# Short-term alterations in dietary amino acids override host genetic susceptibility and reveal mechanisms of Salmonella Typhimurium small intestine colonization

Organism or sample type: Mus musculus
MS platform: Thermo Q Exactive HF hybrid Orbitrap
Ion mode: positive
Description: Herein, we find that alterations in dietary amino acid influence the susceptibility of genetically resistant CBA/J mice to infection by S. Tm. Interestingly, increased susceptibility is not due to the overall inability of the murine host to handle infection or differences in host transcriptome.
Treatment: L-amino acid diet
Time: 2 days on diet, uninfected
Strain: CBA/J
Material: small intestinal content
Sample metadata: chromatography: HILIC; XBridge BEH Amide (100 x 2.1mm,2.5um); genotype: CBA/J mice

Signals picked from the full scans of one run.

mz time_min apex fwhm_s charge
352.2328 1.39 4.8e5 7 -
384.2953 1.39 4.7e5 4 -
243.1227 1.39 4.3e5 5 -
249.1696 1.39 4.3e5 4 -
338.2171 1.39 2.8e5 5 -
426.2331 1.39 2.8e5 8 -
290.1597 1.40 3.2e6 4 1
332.3310 1.40 3.1e6 4 1
304.2998 1.40 3.1e6 4 1
340.3573 1.40 1.5e6 4 1
617.3309 1.40 8.6e5 4 -
292.1753 1.40 5.9e5 6 1
597.3660 1.40 4.4e5 4 1
329.1568 1.40 3.0e5 6 -
142.0864 1.40 2.8e5 3 -
336.2015 1.40 2.3e6 6 1
338.3415 1.40 7.3e5 6 1
262.1649 1.41 8.5e5 10 1
227.1277 1.41 8.0e5 6 -
230.1751 1.41 1.1e6 4 -
216.1959 1.41 5.9e5 4 -
186.1489 1.41 4.3e5 5 -
245.1384 1.41 4.3e5 4 -
205.0973 1.41 2.9e5 5 -
471.1761 1.42 5.9e5 5 -
201.1122 1.42 4.4e5 6 -
309.2270 1.42 2.7e6 4 1
172.1332 1.42 7.4e5 6 1
199.1693 1.42 7.0e5 8 1
165.0911 1.42 4.7e5 12 -
183.1017 1.42 2.5e6 4 1
212.1645 1.42 1.4e6 4 1
326.2536 1.42 1.1e6 4 1
346.3103 1.42 1.0e6 4 1
218.1387 1.42 7.6e5 4 1
336.1744 1.42 5.3e5 4 -
227.1641 1.42 4.2e5 6 -
342.3729 1.43 2.0e6 4 1
441.2019 1.44 1.8e6 4 1
284.3311 1.44 3.3e5 4 -
390.3364 1.45 9.5e5 4 1
273.1669 1.45 3.7e5 3 -
198.1489 1.45 1.2e6 4 1
361.3138 1.45 9.8e5 4 1
216.1595 1.45 7.7e5 4 1
411.1913 1.45 4.5e5 4 1
655.2759 1.46 1.2e6 4 1
702.2131 1.46 2.9e5 6 1
278.1362 1.46 8.3e5 5 1
312.2379 1.46 3.3e5 4 -
301.2121 1.47 2.5e6 4 1
300.1917 1.47 6.6e5 5 -
695.3072 1.47 2.0e6 5 1
348.3259 1.47 1.5e6 4 1
258.2791 1.47 1.1e6 4 1
303.1702 1.47 8.5e5 4 -
362.3050 1.48 2.5e6 7 1
295.2115 1.48 7.2e5 4 1
217.1799 1.48 6.1e5 6 -
328.3208 1.48 6.1e5 5 1
230.2479 1.49 2.3e6 3 1
214.2529 1.49 1.5e6 3 1
333.1443 1.49 7.4e5 5 1
466.3526 1.49 3.4e5 7 1
202.1438 1.49 2.9e5 4 -
394.2256 1.49 5.7e5 5 -
184.1333 1.49 5.2e5 4 1
286.3103 1.49 3.2e5 4 -
496.3630 1.50 3.1e5 6 1
547.3128 1.50 3.0e5 7 -
181.0260 1.50 6.9e5 2 -
237.1696 1.51 1.8e6 3 1
137.0710 1.51 7.6e5 3 -
258.1700 1.51 3.6e5 6 -
264.0535 1.51 2.8e5 3 -
289.1181 1.52 1.4e6 4 1
193.1435 1.52 1.3e6 3 1
287.1964 1.52 6.6e5 5 1
601.3708 1.52 3.7e5 3 -
324.2168 1.52 3.2e5 5 -
242.1386 1.52 7.4e5 7 -
299.1390 1.53 7.0e5 3 1
281.1957 1.53 5.4e5 4 -
300.2897 1.53 3.0e5 3 -
544.2937 1.53 5.7e5 5 1
142.1227 1.53 4.5e5 4 -
622.4308 1.53 3.8e5 5 -
471.2232 1.53 3.5e5 4 -
609.3994 1.53 3.5e5 3 -
599.3548 1.53 3.5e5 4 -
348.2889 1.53 3.0e5 5 -
640.4051 1.53 1.5e6 4 -
385.3462 1.53 1.5e6 3 1
607.3491 1.53 1.2e6 4 1
579.3904 1.53 1.2e6 3 1
546.3094 1.53 1.1e6 7 -
401.3413 1.53 1.1e6 3 1
165.0911 1.53 9.2e5 4 -
482.3474 1.53 9.0e5 4 -
429.3725 1.53 8.6e5 3 1
640.4413 1.53 7.2e5 3 -
538.3195 1.53 6.6e5 3 1
591.3890 1.53 6.2e5 4 1
151.0754 1.53 5.5e5 4 -
468.3682 1.53 5.3e5 4 -
116.0705 1.53 5.1e5 11 -
406.3313 1.53 5.1e5 3 -
626.3892 1.53 4.7e5 4 1
656.4365 1.53 4.6e5 4 -
210.1700 1.53 4.1e5 3 -
272.2583 1.53 4.1e5 4 -
412.3056 1.53 3.9e5 3 -
442.3162 1.53 3.3e5 3 -
200.2373 1.53 3.2e5 4 -
641.3176 1.53 3.0e5 4 -
563.3441 1.53 2.9e5 3 -
290.2688 1.54 3.4e6 4 1
598.4323 1.54 3.4e6 3 1
548.3251 1.54 2.7e6 4 1
612.4102 1.54 1.8e6 4 -
642.4214 1.54 1.7e6 4 1
144.9822 1.54 1.5e6 3 -
605.3332 1.54 1.5e6 4 1
498.3787 1.54 1.4e6 3 -
188.1281 1.54 1.0e6 4 -
383.3304 1.54 9.9e5 4 1
386.3260 1.54 9.1e5 4 1
246.2427 1.54 8.2e5 4 -
520.3400 1.54 7.6e5 6 -
564.3202 1.54 7.6e5 4 1
599.2862 1.54 7.0e5 5 1
375.3292 1.54 6.9e5 4 -
336.2895 1.54 6.7e5 4 -
561.3785 1.54 6.5e5 4 1
480.3320 1.54 5.3e5 4 -
367.3360 1.54 5.0e5 3 -
428.2100 1.54 4.9e5 4 -
91.0545 1.54 4.9e5 6 -
570.3269 1.54 4.6e5 3 -
330.3364 1.54 4.4e5 3 -
344.2798 1.54 4.0e5 3 -
595.3837 1.54 4.0e5 2 -
458.3475 1.54 3.8e5 3 -
172.1413 1.54 3.7e5 3 -
107.0855 1.54 3.7e5 4 -
426.1942 1.54 3.7e5 4 -
426.3210 1.54 3.5e5 3 -
382.2588 1.54 3.5e5 4 -
555.3460 1.54 3.4e5 4 -
444.3316 1.54 3.4e5 3 -
454.3161 1.54 3.3e5 2 -
153.1274 1.54 3.3e5 4 -
559.3628 1.54 3.0e5 4 -
185.1536 1.54 3.0e5 3 -
342.2486 1.54 3.0e5 2 -
504.2626 1.54 2.8e5 4 -
260.1856 1.54 2.8e5 3 -
581.2850 1.54 2.8e5 1 -
288.2532 1.54 2.7e5 2 -
496.3396 1.54 2.3e6 4 1
86.8240 1.54 1.6e6 4 -
484.3632 1.54 1.4e6 4 1
306.2426 1.54 1.3e6 3 1
456.3318 1.54 1.2e6 4 1
626.4261 1.54 1.1e6 4 1
534.3458 1.54 9.0e5 4 1
378.3002 1.54 8.9e5 4 1
146.9804 1.54 8.3e5 3 -
430.3162 1.54 7.5e5 4 -
111.0915 1.54 7.4e5 2 -
234.2063 1.54 7.0e5 4 -
628.4053 1.54 6.5e5 4 1
557.3617 1.54 4.8e5 4 -
436.3782 1.54 3.9e5 4 -
314.2689 1.54 3.5e5 3 -
615.2809 1.54 3.5e5 2 -
87.0749 1.54 3.2e5 4 -
203.1642 1.54 2.9e5 4 -
536.3044 1.54 2.8e5 4 -
450.3573 1.54 2.8e5 4 -
274.2739 1.55 3.3e6 3 1
86.8232 1.55 3.1e6 4 -
480.2777 1.55 2.8e6 4 1
170.1176 1.55 1.5e6 4 1
342.3000 1.55 1.1e6 3 -
562.3406 1.55 9.8e5 3 -
364.3205 1.55 9.5e5 3 1
517.3109 1.55 9.0e5 3 1
348.9431 1.55 8.8e5 4 -
345.6647 1.55 8.8e5 4 2
218.2115 1.55 8.5e5 3 -
223.1540 1.55 8.2e5 4 -
641.4087 1.55 7.6e5 3 -
614.3166 1.55 7.0e5 3 1
374.3624 1.55 6.1e5 3 -
87.0740 1.55 5.7e5 4 -
320.2582 1.55 5.4e5 3 -
301.1182 1.55 5.3e5 5 -
285.2059 1.55 5.1e5 4 -
85.0288 1.55 4.8e5 3 -
611.3438 1.55 4.4e5 3 -
356.3155 1.55 4.2e5 4 -
348.9504 1.55 4.2e5 4 -
500.2835 1.55 3.9e5 4 -
162.0761 1.55 3.9e5 12 -
344.3156 1.55 3.5e5 4 -
466.1754 1.55 2.9e5 4 -
186.2218 1.55 2.9e5 2 -
171.1380 1.55 2.5e6 4 -
348.2968 1.55 2.3e6 3 -
292.2633 1.55 1.1e6 3 -
346.2921 1.55 1.0e6 4 -
114.0913 1.55 8.0e5 3 -
598.4212 1.55 6.4e5 4 -
562.3042 1.55 6.3e5 4 -
613.4137 1.55 6.0e5 4 -
585.2705 1.55 5.6e5 4 1
615.4298 1.55 4.5e5 3 -
135.1168 1.55 4.1e5 4 -
80.0498 1.55 4.0e5 2 -
395.2942 1.55 4.0e5 3 -
228.0875 1.55 4.0e5 3 -
416.2277 1.55 3.8e5 4 -
530.3146 1.55 3.5e5 4 -
321.1809 1.55 3.4e5 3 -
267.1801 1.55 3.4e5 3 -
470.3838 1.55 3.3e5 4 -
428.3006 1.55 3.2e5 3 -
270.1910 1.55 3.1e5 4 -
605.4043 1.55 3.1e5 5 -
449.3260 1.55 2.8e5 4 -
483.3509 1.55 2.7e5 5 -
189.1485 1.56 1.8e6 3 1
591.3175 1.56 1.6e6 4 1
315.1336 1.56 6.4e5 4 -
478.2621 1.56 4.8e5 7 1
410.2900 1.56 4.2e5 3 -
641.4447 1.56 3.5e5 4 -
317.1496 1.56 3.0e5 4 -
524.3709 1.56 2.9e5 4 -
593.3333 1.56 3.3e6 5 -
529.2938 1.56 8.7e5 4 -
205.0972 1.56 6.1e5 4 -
319.1650 1.56 5.7e5 4 -
350.2682 1.56 5.6e5 4 -
415.3570 1.56 5.2e5 4 -
345.6576 1.56 4.7e5 4 -
156.1020 1.56 4.2e5 4 -
467.3364 1.56 4.1e5 3 -
552.3471 1.56 3.8e5 3 -
444.2227 1.56 3.7e5 4 -
454.3526 1.56 3.1e5 5 -
609.3279 1.56 2.9e5 4 -
213.1485 1.56 2.9e5 5 -
431.3156 1.56 2.8e5 5 -
514.3025 1.56 1.4e6 4 -
614.4267 1.56 9.3e5 4 -
262.2376 1.56 8.7e5 4 1
209.1384 1.56 8.0e5 3 -
88.0760 1.56 6.9e5 4 -
499.3821 1.56 3.9e5 4 -
621.4108 1.56 3.9e5 7 1
522.3552 1.56 3.8e5 4 -
432.2415 1.56 3.5e5 4 -
540.3352 1.56 3.4e5 3 -
520.2702 1.56 3.0e5 5 -
417.3362 1.56 3.0e5 4 -
571.3411 1.57 4.4e5 4 1
516.2998 1.57 1.1e6 4 1
536.3250 1.57 7.3e5 4 1
105.0699 1.57 3.4e5 7 -
462.2671 1.57 3.4e5 7 -
534.3093 1.58 1.6e6 5 1
998.5884 1.58 6.8e5 3 -
648.3738 1.58 6.4e5 3 -
484.2892 1.58 4.9e5 5 1
700.3373 1.58 4.3e5 2 1
499.3197 1.58 4.3e5 7 -
494.2569 1.58 4.1e5 4 -
530.2972 1.58 3.1e5 3 -
483.2968 1.58 2.9e6 5 1
347.2881 1.58 1.6e6 2 -
594.3369 1.58 1.1e6 5 -
573.3568 1.58 6.9e5 6 1
155.1543 1.58 5.5e5 2 -
503.3031 1.58 4.6e5 4 -
556.3301 1.59 6.2e5 5 -
316.2118 1.59 3.1e5 1 -
126.0219 1.59 2.8e5 5 -
997.5851 1.59 1.2e6 3 -
995.5690 1.60 6.6e5 6 1
650.3899 1.60 4.0e5 5 -
502.2997 1.60 1.5e6 5 -
498.2683 1.60 3.0e5 5 -
432.2802 1.60 3.5e5 3 -
476.3067 1.60 3.3e5 4 -
129.3305 1.60 3.1e5 5 -
999.6005 1.61 2.6e6 4 1
502.3101 1.61 1.7e6 5 -
465.2863 1.61 3.1e6 6 -
580.3513 1.61 1.5e6 5 1
466.2788 1.61 5.0e5 5 -
402.2849 1.61 3.9e5 5 -
545.3617 1.62 3.9e5 7 -
575.3723 1.62 2.8e5 4 -
466.2893 1.63 4.2e5 6 -
556.2574 1.63 4.2e5 4 -
1013.5790 1.63 3.8e5 5 1
126.1277 1.63 9.2e5 3 1
514.2834 1.64 2.8e6 6 1
522.2860 1.64 8.4e5 10 -
245.1496 1.65 2.7e6 6 1
74.0964 1.65 2.5e6 7 -
126.1277 1.65 9.5e5 3 -
472.2654 1.65 5.9e5 4 1
272.1604 1.66 2.6e6 6 1
130.1591 1.66 1.6e6 1 -
92.0372 1.66 6.8e5 3 -
477.2207 1.66 3.6e5 4 1
182.1177 1.66 3.4e5 6 -
97.0398 1.67 5.5e5 3 -
474.2237 1.67 5.2e5 4 -
100.0758 1.67 3.1e6 5 -
250.1049 1.67 1.3e6 5 1
130.1591 1.67 1.6e6 2 -
503.3146 1.68 5.8e5 10 -
357.2017 1.68 3.2e5 5 1
130.1591 1.70 2.0e6 2 -
536.2651 1.70 4.3e5 8 1
102.1278 1.72 6.0e5 7 -
243.1340 1.72 4.8e5 4 -
601.3713 1.72 4.0e5 4 1
130.1591 1.74 3.0e6 2 -
347.3102 1.75 2.8e5 3 1
363.2164 1.76 3.9e5 7 -
97.0398 1.77 2.4e6 4 -
599.3551 1.77 1.2e6 5 1
274.2738 1.77 3.8e5 6 1
622.4309 1.77 8.2e5 5 1
621.4105 1.77 6.0e5 5 -
383.3303 1.77 4.1e5 5 -
823.4736 1.77 3.1e5 7 1
640.4049 1.79 9.9e5 4 1
626.4258 1.79 7.8e5 4 1
603.3863 1.79 6.1e5 3 1
116.0705 1.79 5.3e5 29 1
348.2966 1.80 1.0e6 4 -
348.2886 1.80 3.0e5 4 -
86.8232 1.80 1.5e6 4 -
86.8240 1.80 7.2e5 4 -
415.3568 1.80 4.2e5 4 1
177.1022 1.80 4.0e5 6 1
348.3127 1.80 2.9e5 3 -
599.4344 1.81 1.9e6 4 1
591.3889 1.81 4.9e5 5 1
345.6646 1.81 4.3e5 4 -
348.9430 1.81 4.2e5 4 -
262.2376 1.81 3.2e5 4 -
259.1652 1.81 4.2e5 4 -
350.3061 1.81 3.6e5 4 -
617.3659 1.81 3.4e5 3 1
229.0974 1.82 2.8e6 1 -
346.2921 1.82 5.2e5 4 -
299.1599 1.82 3.7e5 4 -
401.3412 1.82 8.0e5 3 1
484.3630 1.82 5.0e5 6 1
626.3893 1.82 4.7e5 3 -
246.2427 1.82 3.4e5 3 1
612.4103 1.83 3.0e6 4 1
595.3838 1.83 5.8e5 3 1
372.3471 1.83 5.4e5 5 1
301.1181 1.83 4.0e5 7 -
347.2881 1.83 1.2e6 2 -
656.4364 1.83 6.3e5 4 1
607.3489 1.83 4.4e5 4 1
456.3317 1.84 1.0e6 4 1
195.1227 1.84 9.2e5 1 -
547.2190 1.84 3.6e5 2 -
382.2586 1.84 4.2e5 4 -
614.3167 1.84 3.4e5 11 1
155.1542 1.84 8.2e5 2 -
92.0372 1.84 7.5e5 8 -
146.0600 1.84 4.2e5 3 -
564.3563 1.85 1.9e6 5 1
234.2063 1.85 1.5e6 4 1
430.3162 1.85 9.1e5 4 1
336.2895 1.85 3.8e5 4 -
350.2685 1.85 3.2e5 4 -
269.0898 1.85 2.5e6 6 -
482.3475 1.85 1.8e6 5 1
230.1008 1.85 8.2e5 4 -
711.4214 1.85 6.4e5 4 1
746.4046 1.85 3.6e5 5 1
374.3626 1.85 3.2e5 5 1
549.3285 1.85 3.1e5 6 -
492.2023 1.86 2.8e6 4 -
228.0911 1.86 4.7e5 4 -
291.1453 1.86 2.2e6 6 1
564.3202 1.86 3.4e5 7 1
155.1543 1.87 1.2e6 2 1
